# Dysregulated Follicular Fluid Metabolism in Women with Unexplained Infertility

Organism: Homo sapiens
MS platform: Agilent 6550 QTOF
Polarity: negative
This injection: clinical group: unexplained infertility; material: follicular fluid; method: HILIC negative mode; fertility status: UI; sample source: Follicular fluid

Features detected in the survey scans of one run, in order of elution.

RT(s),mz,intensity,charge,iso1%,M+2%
435,302.0962,3.7e3,-,-,-
435,597.2957,3.1e3,-,-,-
437,295.0612,1.5e4,1,13,-
437,595.2815,6.5e3,1,32,-
437,383.1551,6.2e3,-,-,-
437,133.0113,3.8e3,-,-,-
440,237.0884,4.6e6,1,9,4
440,475.1849,1.1e5,1,17,10
440,305.0745,5.9e3,1,13,-
445,449.1574,1.5e4,1,20,11
445,579.2007,9.6e3,1,23,-
448,497.1662,5.9e4,1,17,9
448,547.2045,5.0e3,1,28,-
448,757.2433,3.0e3,-,-,-
454,131.0800,2.6e4,-,-,-
454,174.0855,8.0e3,-,-,-
454,109.0268,5.3e3,-,-,-
456,153.0162,9.4e3,-,-,-
460,129.0103,3.8e3,-,-,-
464,169.0111,2.0e4,1,10,-
464,223.0509,1.9e4,1,13,6
464,364.0922,1.9e4,1,18,6
464,320.1026,1.2e4,1,22,-
464,206.0246,7.1e3,1,13,-
464,400.0683,3.7e3,1,35,39
464,576.1611,3.0e3,-,-,-
476,218.0998,3.5e4,1,10,-
476,248.9685,3.2e4,-,-,-
476,125.0217,5.9e3,-,-,-
479,539.1317,3.7e3,1,22,43
483,154.0590,1.6e4,1,9,-
489,181.0337,4.7e3,-,-,-
492,464.2955,3.8e3,1,38,-
495,216.0951,2.0e4,-,-,-
495,134.8625,9.2e3,-,-,-
495,325.1792,3.2e3,1,23,-
500,132.8649,8.6e3,-,-,-
506,265.1435,7.9e3,-,-,-
506,267.1050,3.1e3,-,-,-
509,257.8148,8.2e3,-,-,-
511,219.8415,1.1e4,-,-,-
511,255.8177,8.2e3,-,-,-
511,708.0809,3.1e3,-,-,-
516,221.8385,7.4e3,-,-,-
516,373.0777,5.0e3,1,29,-
516,181.0469,3.9e3,1,15,-
520,418.0704,3.1e3,-,-,-
531,511.2847,3.9e3,1,28,-
533,228.9607,5.6e3,-,-,-
536,309.0769,3.3e3,-,-,-
539,221.0088,1.8e5,1,10,6
539,187.0387,1.3e5,1,7,2
539,186.0422,3.0e4,-,-,-
539,199.8010,1.1e4,-,-,-
539,148.9880,1.0e4,-,-,-
539,286.9306,6.8e3,-,-,-
539,194.9903,4.3e3,1,12,12
539,115.0178,3.3e3,-,-,-
540,195.8073,1.7e4,-,-,-
540,226.9645,1.6e4,1,14,-
540,304.9409,5.7e3,-,-,-
540,293.0288,4.6e3,1,15,-
540,270.9711,3.3e3,1,22,-
540,130.9777,3.0e3,-,-,-
541,298.9850,8.1e3,1,15,17
541,405.0644,3.0e3,-,-,-
550,197.8041,2.0e4,-,-,-
558,464.0601,4.8e3,2,58,-
558,517.0555,3.1e3,-,-,-
562,417.0672,1.1e4,-,-,-
562,486.0546,4.2e3,2,50,-
563,353.1393,4.8e3,1,19,-
564,508.0494,1.2e4,2,64,-
564,134.8916,9.0e3,-,-,-
564,441.1917,7.1e3,-,-,-
564,799.1226,5.6e3,1,58,-
564,136.8887,3.2e3,-,-,-
567,293.1737,3.6e3,-,-,-
567,297.0229,3.5e3,-,-,-
567,134.0441,3.5e3,-,-,-
567,400.1919,3.0e3,-,-,-
573,345.0837,1.5e4,1,17,37
573,413.1045,6.7e3,1,29,17
573,377.0811,5.3e3,1,16,33
573,416.1201,5.1e3,-,-,-
573,421.0909,3.9e3,1,31,49
573,317.0886,3.4e3,-,-,-
577,247.0371,1.1e5,1,10,36
577,193.0317,2.1e4,1,8,-
577,393.2718,1.4e4,1,26,32
577,274.0473,1.1e4,1,16,36
577,159.8417,1.0e4,-,-,-
577,325.0136,8.1e3,-,-,-
577,365.2405,6.7e3,1,24,31
577,189.0358,5.1e3,-,-,-
577,215.0281,5.0e3,-,-,-
577,296.0750,5.0e3,1,20,-
577,253.0161,4.4e3,-,-,-
577,288.0627,3.0e3,1,31,37
582,130.8861,6.5e3,1,13,-
582,356.9890,5.1e3,1,27,-
586,370.8632,7.1e3,1,27,-
586,336.8933,6.2e3,-,-,-
590,208.9307,7.1e4,-,-,-
590,286.9073,3.8e4,-,-,-
590,210.9275,3.6e4,-,-,-
590,235.9159,1.3e4,-,-,-
590,209.9305,7.2e3,-,-,-
590,212.9242,4.5e3,-,-,-
590,289.9033,4.1e3,-,-,-
590,211.9274,3.4e3,-,-,-
592,268.8967,1.0e4,-,-,-
601,174.9500,2.5e4,-,-,-
602,155.9437,6.3e3,-,-,-
602,259.9162,3.3e3,-,-,-
603,154.9442,6.0e4,-,-,-
603,172.9546,4.3e4,-,-,-
603,270.8935,5.7e3,-,-,-
609,173.9541,4.8e3,-,-,-
609,257.9202,3.6e3,-,-,-
612,258.9167,1.5e4,-,-,-
612,176.9467,3.1e3,-,-,-
615,156.9404,1.1e4,-,-,-
620,233.9201,2.5e4,-,-,-
620,293.8863,6.6e3,-,-,-
623,232.9209,1.9e5,-,-,-
623,234.9167,9.8e4,-,-,-
623,292.8867,3.3e4,-,-,-
623,288.9039,2.8e4,-,-,-
623,214.9101,2.0e4,-,-,-
623,310.8968,7.9e3,1,28,99
623,346.8732,3.0e3,1,23,74
624,236.9136,1.1e4,-,-,-
624,294.8832,9.0e3,-,-,-
624,290.9005,7.2e3,-,-,-
624,216.9061,6.5e3,-,-,-
624,366.8803,6.0e3,-,-,-
626,364.8844,6.2e3,-,-,-
626,287.9068,6.1e3,-,-,-
626,372.8597,3.3e3,1,25,32
628,274.8762,9.2e3,-,-,-
628,144.8664,3.7e3,-,-,-
628,146.8633,3.7e3,-,-,-
634,198.9504,5.6e3,-,-,-
635,161.8386,2.2e4,-,-,-
635,159.8417,2.2e4,-,-,-
635,393.2717,8.8e3,1,22,34
635,163.8358,7.3e3,-,-,-
635,128.8892,5.6e3,-,-,-
635,288.0626,3.1e3,1,31,37
638,247.0370,1.1e5,1,10,36
638,274.0472,1.0e4,1,19,39
638,325.0130,8.0e3,-,-,-
638,296.0749,4.4e3,-,-,-
638,365.2410,3.9e3,1,23,35
638,327.0109,3.6e3,-,-,-
638,132.8825,3.1e3,-,-,-
642,377.0812,4.6e3,1,21,34
642,167.0177,4.5e3,-,-,-
642,210.9694,4.3e3,1,17,53
644,413.1045,5.6e3,1,34,15
644,347.0823,5.0e3,1,23,11
644,416.1199,4.5e3,1,28,-
644,265.1434,3.7e3,1,14,-
644,297.0227,3.5e3,1,30,23
646,508.0490,1.8e4,-,-,-
646,345.0836,1.3e4,-,-,-
646,331.0621,1.1e4,-,-,-
649,295.0621,5.5e3,-,-,-
649,799.1223,4.6e3,1,57,18
649,134.0441,3.9e3,-,-,-
649,517.0551,3.1e3,1,27,-
651,417.0668,9.5e3,-,-,-
651,441.1915,5.8e3,1,23,-
651,111.0060,4.7e3,-,-,-
651,353.1391,3.9e3,1,26,-
651,708.0807,2.9e3,1,40,-
654,464.0594,7.1e3,2,60,-
655,508.5506,1.1e4,2,41,-
657,373.0776,5.0e3,-,-,-
668,486.0541,6.2e3,-,-,-
684,128.0325,4.5e4,1,6,1
684,486.5559,3.3e3,-,-,-
698,136.8596,3.4e3,-,-,-
710,265.0881,6.9e3,1,13,-
713,187.0688,5.7e3,1,15,-
720,149.0421,3.8e3,1,15,-
721,146.0425,3.6e3,1,12,-
730,255.8175,2.0e4,-,-,-
730,259.8114,6.4e3,-,-,-
730,184.8726,3.0e3,-,-,-
731,169.0115,6.9e3,-,-,-
731,201.7979,5.0e3,-,-,-
732,168.0204,4.1e4,-,-,-
732,219.8413,2.6e4,-,-,-
732,257.8145,1.8e4,-,-,-
732,124.0121,8.0e3,-,-,-
733,195.8072,3.8e4,-,-,-
733,199.8009,2.2e4,-,-,-
735,167.0182,7.6e5,-,-,-
